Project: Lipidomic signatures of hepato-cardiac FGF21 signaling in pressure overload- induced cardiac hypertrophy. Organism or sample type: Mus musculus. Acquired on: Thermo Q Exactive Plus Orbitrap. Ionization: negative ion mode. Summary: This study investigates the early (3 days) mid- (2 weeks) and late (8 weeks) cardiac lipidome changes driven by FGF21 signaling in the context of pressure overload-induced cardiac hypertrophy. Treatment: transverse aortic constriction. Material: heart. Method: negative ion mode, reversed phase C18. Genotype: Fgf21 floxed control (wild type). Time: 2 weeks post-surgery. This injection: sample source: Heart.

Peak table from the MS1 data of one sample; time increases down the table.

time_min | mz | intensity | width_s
0.77 | 243.1963 | 1.8e5 | 6
0.77 | 311.2232 | 1.1e5 | 8
0.77 | 422.8883 | 7.1e4 | 7
0.78 | 159.9805 | 2.4e5 | 7
0.78 | 666.0606 | 1.7e5 | 11
0.78 | 213.1489 | 1.4e5 | 4
0.78 | 432.2970 | 1.1e5 | 5
0.78 | 199.8637 | 1.1e5 | 20
0.78 | 313.2390 | 9.9e4 | 7
0.78 | 163.8390 | 6.9e4 | 11
0.80 | 162.8922 | 3.1e5 | 21
0.80 | 225.1855 | 2.8e5 | 6
0.80 | 311.1639 | 2.1e5 | 7
0.80 | 194.0813 | 1.4e5 | 5
0.80 | 234.8196 | 1.1e5 | 7
0.80 | 414.2868 | 9.0e4 | 6
0.81 | 388.1560 | 1.1e5 | 6
0.81 | 197.8557 | 9.0e4 | 17
0.82 | 219.8322 | 1.9e5 | 14
0.82 | 269.2125 | 1.9e5 | 6
0.82 | 421.2272 | 1.5e5 | 7
0.82 | 157.8997 | 7.3e4 | 13
0.83 | 161.9123 | 1.4e5 | 18
0.83 | 458.3129 | 1.4e5 | 6
0.83 | 300.7844 | 9.2e4 | 7
0.86 | 239.1650 | 2.3e5 | 6
0.86 | 440.3023 | 1.9e5 | 6
0.86 | 447.1618 | 8.7e4 | 5
0.86 | 417.8762 | 7.4e4 | 8
0.86 | 215.1646 | 7.2e4 | 5
0.87 | 498.2633 | 7.3e4 | 5
0.87 | 259.9041 | 7.0e4 | 8
0.88 | 401.8812 | 2.1e5 | 12
0.88 | 200.8507 | 1.9e5 | 20
0.88 | 277.8748 | 1.4e5 | 15
0.88 | 386.2377 | 9.7e4 | 6
0.88 | 507.2730 | 9.5e4 | 6
0.90 | 562.3156 | 3.1e5 | 7
0.91 | 297.8786 | 2.3e5 | 15
0.91 | 324.8980 | 1.6e5 | 29
